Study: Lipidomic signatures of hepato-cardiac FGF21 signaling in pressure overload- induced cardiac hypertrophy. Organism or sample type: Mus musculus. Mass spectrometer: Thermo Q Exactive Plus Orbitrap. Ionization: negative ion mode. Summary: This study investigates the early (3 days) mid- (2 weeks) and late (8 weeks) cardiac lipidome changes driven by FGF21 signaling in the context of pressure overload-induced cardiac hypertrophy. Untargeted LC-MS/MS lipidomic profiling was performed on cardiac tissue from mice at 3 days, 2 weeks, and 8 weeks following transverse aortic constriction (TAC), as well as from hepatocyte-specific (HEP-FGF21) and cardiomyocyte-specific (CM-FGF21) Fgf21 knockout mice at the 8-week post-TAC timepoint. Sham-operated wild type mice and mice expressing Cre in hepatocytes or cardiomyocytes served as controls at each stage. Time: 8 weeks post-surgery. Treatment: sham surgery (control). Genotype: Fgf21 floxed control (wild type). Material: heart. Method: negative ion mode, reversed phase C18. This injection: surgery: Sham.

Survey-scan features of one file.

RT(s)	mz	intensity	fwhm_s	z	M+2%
9	161.8928	3.1e5	2	-	-
9	210.8478	8.4e4	4	-	-
9	216.8531	2.4e5	5	-	-
9	220.8768	2.3e5	5	-	-
14	176.8582	6.8e4	11	-	-
14	210.8478	6.6e4	5	-	-
14	220.8768	2.3e5	20	-	-
19	210.8478	6.2e4	10	-	-
23	176.8581	5.9e4	4	-	-
27	218.8772	1.4e5	6	-	-
28	176.8573	6.0e4	23	-	-
31	212.8486	3.8e5	30	-	-
31	182.8605	3.1e5	22	-	-
31	179.8590	2.9e5	25	-	-
31	182.8555	2.3e5	24	-	-
31	209.8490	2.2e5	26	-	-
31	210.8478	2.2e5	8	-	-
31	176.8583	1.9e5	23	-	-
31	214.8508	1.9e5	8	-	-
31	180.8549	1.8e5	25	-	-
31	179.8559	1.4e5	26	-	-
31	184.8576	9.4e4	28	-	-
31	178.8553	9.3e4	7	-	-
31	181.8561	9.0e4	23	-	-
33	531.0127	1.9e5	10	-	-
33	238.9317	1.6e5	10	-	-
33	243.9528	6.3e4	14	-	-
34	200.9392	2.9e5	13	-	-
34	206.9416	2.7e5	12	-	-
34	192.9279	1.1e5	8	-	-
35	160.9342	3.3e5	9	-	-
35	226.9654	3.2e5	5	-	-
35	203.9401	2.2e5	13	-	-
35	260.9687	2.0e5	5	-	-
35	218.9767	1.7e5	7	-	-
35	249.0000	6.5e4	14	-	-
35	401.0412	6.0e4	10	-	-
37	187.0966	3.4e5	8	-	-
37	173.0808	1.7e5	8	-	-
37	227.0920	1.2e5	5	-	-
37	177.8878	7.0e4	13	-	-
39	198.8635	3.5e5	31	-	-
39	150.8883	3.1e5	17	-	-
39	157.8840	3.1e5	11	-	-
39	160.8850	2.8e5	20	-	-
39	221.8782	2.5e5	17	-	-
39	184.8629	2.3e5	9	-	-
39	156.9798	1.6e5	13	-	-
39	263.9173	1.4e5	6	-	-
39	152.8853	1.4e5	16	-	-
39	176.8865	1.2e5	16	-	-
39	173.0293	1.1e5	12	-	-
39	176.9293	1.0e5	11	-	-
39	306.9095	8.7e4	13	-	-
39	215.1282	8.6e4	11	-	-
39	229.1440	6.8e4	7	-	-
39	218.8244	6.7e4	14	-	-
39	256.9062	6.3e4	14	-	-
39	387.0270	6.0e4	25	-	-
39	174.8869	5.9e4	14	-	-
41	159.9744	3.4e5	16	-	-
41	226.1212	3.1e5	4	-	-
41	289.9493	3.0e5	7	-	-
41	307.9073	2.0e5	10	-	-
41	218.8772	1.9e5	38	-	-
41	274.8959	1.8e5	21	-	-
41	324.8978	1.5e5	7	-	-
41	306.9396	1.4e5	8	-	-
41	210.8478	1.3e5	10	-	-
41	206.9719	1.1e5	7	-	-
41	175.9676	9.7e4	10	-	-
41	180.8893	9.4e4	11	-	-
41	233.9302	9.1e4	10	-	-
41	234.8195	7.9e4	11	-	-
41	206.8783	6.9e4	10	-	-
41	242.8162	6.5e4	25	-	-
41	160.9171	5.9e4	25	-	-
41	185.8631	5.9e4	13	-	-
41	241.1441	5.9e4	7	-	-
41	253.1444	5.8e4	5	-	-
41	300.8656	5.8e4	13	-	-
42	192.9579	2.1e5	11	-	-
42	193.0860	1.0e5	5	-	-
42	341.8881	1.0e5	13	-	-
42	243.1599	9.4e4	5	-	-
42	167.1065	9.3e4	7	-	-
42	206.9878	5.8e4	18	-	-
43	159.9806	6.9e4	6	-	-
43	223.1334	6.2e4	5	-	-
44	334.8555	3.8e5	35	-	-
44	202.8563	1.7e5	37	-	-
46	639.1533	3.5e5	4	-	-
46	753.1313	2.0e5	3	-	-
46	465.0573	1.3e5	3	-	-
46	425.0914	1.2e5	5	-	-
46	154.0622	1.0e5	3	-	-
46	295.1550	7.5e4	5	-	-
46	238.8304	6.3e4	22	-	-
46	331.8574	6.3e4	19	-	-
46	245.8242	3.8e5	37	-	-
46	248.8256	3.5e5	37	-	-
46	174.9550	1.6e5	148	-	-
46	325.1807	1.3e5	14	-	-
46	279.1634	9.1e4	5	-	-
47	243.1963	1.0e5	3	-	-
47	208.8483	7.2e4	16	-	-
48	335.8566	2.2e5	35	-	-
48	309.1747	2.0e5	3	-	-
48	210.8479	1.8e5	11	-	-
48	209.9483	1.4e5	15	-	-
48	211.8492	1.1e5	20	-	-
48	245.8158	9.6e4	25	-	-
48	212.9972	6.0e4	23	-	-
48	279.1637	1.6e5	2	-	-
48	194.0813	7.9e4	5	-	-
49	311.1638	2.6e5	5	1	32
49	275.1690	9.5e4	4	-	-
49	394.2964	9.0e4	2	-	-
49	225.1855	7.1e4	3	-	-
50	333.8566	3.3e5	34	-	-
50	214.8457	7.7e4	18	-	-
50	269.2125	6.7e4	6	-	-
50	332.8559	2.0e5	35	-	-
50	353.2009	1.9e5	4	-	-
50	586.3157	1.7e5	4	1	-
50	190.8583	1.4e5	32	-	-
50	207.8777	1.3e5	22	-	-
50	206.8500	1.3e5	22	-	-
50	170.8321	1.0e5	10	-	-
50	192.8554	8.5e4	14	-	-
50	208.0971	8.5e4	3	-	-
50	241.1443	8.0e4	2	-	-
50	209.8798	6.2e4	31	-	-
51	251.2015	1.4e5	4	-	-
51	205.8770	8.6e4	20	-	-
51	241.8251	7.2e4	34	-	-
52	397.2269	1.1e5	3	-	-
52	239.1651	5.8e4	3	-	-
52	158.8919	3.2e5	3	-	-
52	295.2280	3.1e5	4	1	-
52	484.3283	1.5e5	4	-	-
53	161.8928	3.3e5	7	-	-
53	176.8582	1.0e5	15	-	-
53	247.8237	9.9e4	35	-	-
53	197.8513	9.4e4	13	-	-
53	562.3153	7.5e4	4	-	-
53	201.8790	7.3e4	30	-	-
54	293.1796	2.8e5	4	-	-
54	277.2175	6.4e4	6	-	-
55	753.1309	1.3e5	5	-	-
55	576.2434	9.9e4	4	-	-
55	860.5909	7.8e4	8	-	-
56	233.1543	1.9e5	7	-	-
56	611.1909	1.9e5	6	-	-
56	610.1936	1.7e5	6	-	-
56	227.2011	1.0e5	5	-	-
56	156.8969	6.1e4	15	-	-
57	158.0810	2.9e5	50	-	-
57	640.3261	2.2e5	4	1	-
58	271.2281	1.9e5	4	-	-
59	538.3155	2.3e5	5	1	-
60	614.3469	2.3e5	7	1	-
60	253.2173	9.5e4	4	-	-
60	713.2605	7.2e4	7	-	-
60	678.3093	6.7e4	6	-	-
60	431.0161	5.8e4	28	-	-
60	158.8918	3.1e5	8	-	-
60	337.2061	1.0e5	6	-	-
61	161.8928	3.3e5	4	-	-
61	303.2332	1.5e5	4	-	-
61	195.8543	6.4e4	26	-	-
61	208.8483	6.2e4	19	-	-
61	307.1952	5.8e4	3	-	-
62	476.2785	3.1e5	6	1	-
62	566.3373	2.6e5	7	-	-
62	297.2437	2.5e5	4	1	-
62	217.8776	2.1e5	27	-	-
62	422.3282	2.1e5	3	-	-
62	198.9034	1.7e5	8	-	-
62	504.3102	1.3e5	7	1	-
62	526.2945	1.1e5	4	-	-
62	486.3439	9.5e4	4	-	-
63	514.3201	2.4e5	7	1	-
63	468.3332	1.2e5	4	1	-
63	528.2735	1.1e5	4	-	-
63	329.2493	7.2e4	4	-	-
63	488.3045	2.6e5	4	1	-
64	526.3153	1.6e5	5	-	-
64	381.2323	8.0e4	3	-	-
65	590.3470	3.4e5	5	1	-
65	536.2996	2.4e5	5	1	-
65	158.8918	3.3e5	10	-	-
65	330.8575	2.8e5	10	-	-
67	623.1586	1.1e5	6	-	-
68	249.1494	1.8e5	5	-	-
68	485.2830	8.8e4	4	-	-
68	737.1363	7.6e4	6	-	-
69	465.2738	3.7e5	4	1	20
69	567.2013	1.8e5	5	-	-
69	613.2067	1.2e5	7	-	-
69	578.2592	6.1e4	4	-	-
69	267.2307	5.8e4	7	-	-
69	564.2040	2.5e5	4	1	41
69	612.2092	1.4e5	4	-	-
69	532.2659	1.2e5	4	-	-
69	959.6115	1.2e5	6	-	-
69	315.0076	5.9e4	20	-	-
70	210.8479	9.5e4	11	-	-
70	176.8582	7.5e4	4	-	-
71	161.8928	3.4e5	16	-	-
72	624.3523	1.3e5	5	-	-
72	460.2839	8.7e4	5	-	-
72	960.6149	6.5e4	6	-	-
74	859.5880	3.2e5	5	1	28
74	172.0968	2.6e5	67	1	-
74	688.2616	2.3e5	5	-	-
74	530.3024	2.0e5	4	1	25
74	689.2601	1.9e5	5	1	-
74	557.3211	1.9e5	5	1	-
74	608.3187	1.3e5	4	-	-
74	839.6196	1.0e5	5	1	-
74	762.6011	8.8e4	4	-	-
74	387.0271	6.1e4	18	-	-
74	444.3335	1.1e5	4	-	-
74	214.9930	8.8e4	8	-	-
74	643.2539	7.5e4	3	-	-
76	299.2595	1.2e5	3	-	-
76	506.3256	7.9e4	5	-	-
77	281.2488	3.7e5	4	1	-
77	470.3490	1.3e5	4	-	-
77	176.8582	5.8e4	4	-	-
78	295.2281	6.1e4	5	-	-
79	210.8478	1.0e5	4	-	-
80	334.8556	3.5e5	27	-	-
80	584.3576	2.1e5	4	1	-
80	390.2692	9.9e4	3	-	-
81	332.8560	1.9e5	27	-	-
82	592.3626	6.4e4	9	-	-
82	176.8581	6.1e4	6	-	-
83	245.8242	3.5e5	27	-	-
83	524.3361	2.4e5	5	1	-
83	218.8772	1.3e5	4	-	-
83	190.8583	9.4e4	27	-	-
83	450.3594	8.0e4	3	-	-
83	192.8554	7.3e4	25	-	-
86	184.8887	3.7e5	8	-	-
86	161.8928	3.4e5	7	-	-
86	198.9034	2.9e5	17	-	-
86	330.8576	2.7e5	19	-	-
86	526.3517	2.0e5	5	1	-
86	178.8577	1.7e5	24	-	-
86	302.8653	8.6e4	26	-	-
86	494.3258	6.0e4	4	-	-
87	155.8858	2.4e5	22	-	-
90	219.8748	8.9e4	24	-	-
90	466.2941	1.3e5	4	1	-
91	171.8842	1.5e5	25	-	-
91	205.8770	9.1e4	25	-	-
91	210.8478	8.3e4	15	-	-
91	179.8591	8.3e4	25	-	-
92	176.8583	7.5e4	9	-	-
92	217.8776	2.9e5	24	-	-
93	209.8491	9.3e4	25	-	-
94	198.9034	2.8e5	9	-	-
94	218.8772	1.4e5	12	-	-
94	236.8414	6.0e4	24	-	-
94	161.8928	3.3e5	5	-	-
95	164.8943	3.3e5	31	-	-
95	341.8844	9.4e4	24	-	-
95	176.8583	8.3e4	4	-	-
98	161.8928	3.0e5	9	-	-
98	210.8479	8.8e4	6	-	-
100	652.3838	8.4e4	6	-	-
102	716.2933	2.2e5	5	-	-
102	283.2645	2.2e5	6	1	-
102	558.3335	1.6e5	5	1	26
102	218.8772	1.2e5	16	-	-
103	682.3397	2.6e5	5	1	-
103	717.2912	2.2e5	5	1	-
103	859.5882	2.2e5	5	1	21
103	508.3302	2.0e5	5	1	-
103	585.3525	1.7e5	6	1	-
103	636.3498	9.2e4	5	1	-
103	839.6193	8.6e4	4	1	-
103	762.6006	7.3e4	5	-	-
103	158.0811	3.2e5	95	-	-
103	671.2859	6.2e4	6	-	-
103	472.3646	5.7e4	6	-	-
106	594.3783	9.9e4	4	-	-
106	309.2802	5.8e4	5	-	-
107	564.3313	1.1e5	5	-	-
107	210.8477	7.5e4	3	-	-
107	330.8576	2.5e5	15	-	-
108	176.8582	8.0e4	9	-	-
108	427.1583	6.5e4	3	-	-
109	327.2336	6.3e4	3	-	-
110	210.8478	8.3e4	5	-	-
110	231.9313	6.3e4	11	-	-
114	198.8636	3.6e5	13	-	-
114	158.8848	2.4e5	4	-	-
114	176.8583	6.7e4	5	-	-
115	164.8943	3.8e5	19	-	-
115	158.8919	3.4e5	55	-	-
115	504.1509	2.6e5	4	-	-
115	505.1493	2.6e5	4	-	-
115	501.1517	2.4e5	4	-	-
115	171.8842	2.3e5	34	-	-
115	506.1510	2.0e5	4	-	-
115	667.5333	2.0e5	4	1	-
115	445.1905	1.9e5	4	-	-
115	429.1954	1.7e5	3	-	-
115	152.8854	1.5e5	4	-	-
115	218.8773	1.2e5	6	-	-
115	244.9036	1.1e5	19	-	-
115	158.8894	1.0e5	6	-	-
115	217.8533	1.0e5	7	-	-
115	473.2830	8.8e4	5	-	-
115	243.9090	6.7e4	14	-	-
115	166.8900	6.0e4	8	-	-
116	509.1520	2.0e5	4	-	-
116	503.1500	1.8e5	4	-	-
116	178.8577	1.5e5	11	-	-
116	177.9075	1.1e5	6	-	-
116	161.8883	1.1e5	5	-	-
116	291.0075	6.9e4	9	-	-
118	201.8487	5.7e4	31	-	-
120	214.8508	6.5e4	22	-	-
121	176.8583	6.0e4	6	-	-
122	582.3783	3.2e5	6	1	-
122	218.8773	1.3e5	6	-	-
123	158.8849	2.3e5	3	-	-
124	161.8928	3.1e5	5	-	-
124	198.9035	2.9e5	3	-	-
125	210.8479	8.1e4	8	-	-
126	330.8576	2.7e5	10	-	-
126	176.8583	6.3e4	5	-	-
130	337.8560	7.0e4	61	-	-
133	210.8478	8.1e4	3	-	-
134	176.8582	6.5e4	7	-	-
135	330.8576	2.6e5	11	-	-
135	184.8887	3.7e5	20	-	-
140	349.8171	8.9e4	63	-	-
140	176.8583	7.2e4	8	-	-
140	178.8577	1.7e5	35	-	-
140	182.8556	8.4e4	177	-	-
140	210.8478	8.1e4	7	-	-
142	330.8576	2.9e5	22	-	-
143	161.8928	3.4e5	10	-	-
144	332.8560	2.0e5	62	-	-
144	396.2183	1.1e5	4	-	-
145	176.8583	8.5e4	6	-	-
145	160.9171	5.7e4	22	-	-
145	218.8772	1.3e5	5	-	-
147	215.0092	3.0e5	120	-	-
148	596.3939	1.9e5	6	1	-
151	210.8478	7.1e4	5	-	-
155	176.8583	6.9e4	15	-	-
155	218.8773	1.4e5	6	-	-
155	211.8493	6.1e4	68	-	-
156	184.8887	3.8e5	31	-	-
156	178.8577	1.4e5	11	-	-
156	180.9724	1.2e5	45	-	-
156	178.9767	9.8e4	40	-	-
159	441.2036	3.1e5	5	1	-
159	210.8479	7.7e4	20	-	-
159	230.9881	6.3e4	13	-	-
160	358.8483	6.3e4	16	3	-
160	243.8152	6.0e4	80	-	-
161	374.1725	3.7e5	4	-	-
161	436.1322	1.3e5	4	-	-
161	433.1328	1.0e5	4	-	-
161	434.1313	8.0e4	4	-	-
161	430.1339	7.7e4	5	-	-
161	563.0706	6.1e4	5	-	-
162	371.1537	2.6e5	4	-	-
162	359.8461	9.5e4	19	-	-
162	433.1134	7.6e4	4	-	-
162	430.1138	6.0e4	3	-	-
163	341.8578	7.7e4	17	-	-
163	212.9973	6.1e4	15	-	-
163	218.8772	1.1e5	4	-	-
165	178.8577	1.6e5	8	-	-
165	405.0173	7.6e4	9	-	-
165	201.8486	6.3e4	9	-	-
166	218.8773	1.1e5	9	-	-
166	228.8534	7.7e4	57	-	-
167	152.8853	3.7e5	6	-	-
167	161.8928	3.6e5	24	-	-
167	274.8959	3.2e5	7	-	-
167	171.8842	3.0e5	100	-	-
167	573.1469	2.9e5	5	-	-
167	161.9124	2.6e5	7	-	-
167	183.9162	2.5e5	108	-	-
167	259.9009	2.4e5	7	-	-
167	184.8629	2.3e5	7	-	-
167	156.9798	2.1e5	6	-	-
167	265.1480	2.1e5	9	-	-
167	557.1518	1.9e5	6	-	-
167	195.8543	1.9e5	8	-	-
167	325.1808	1.8e5	13	1	45
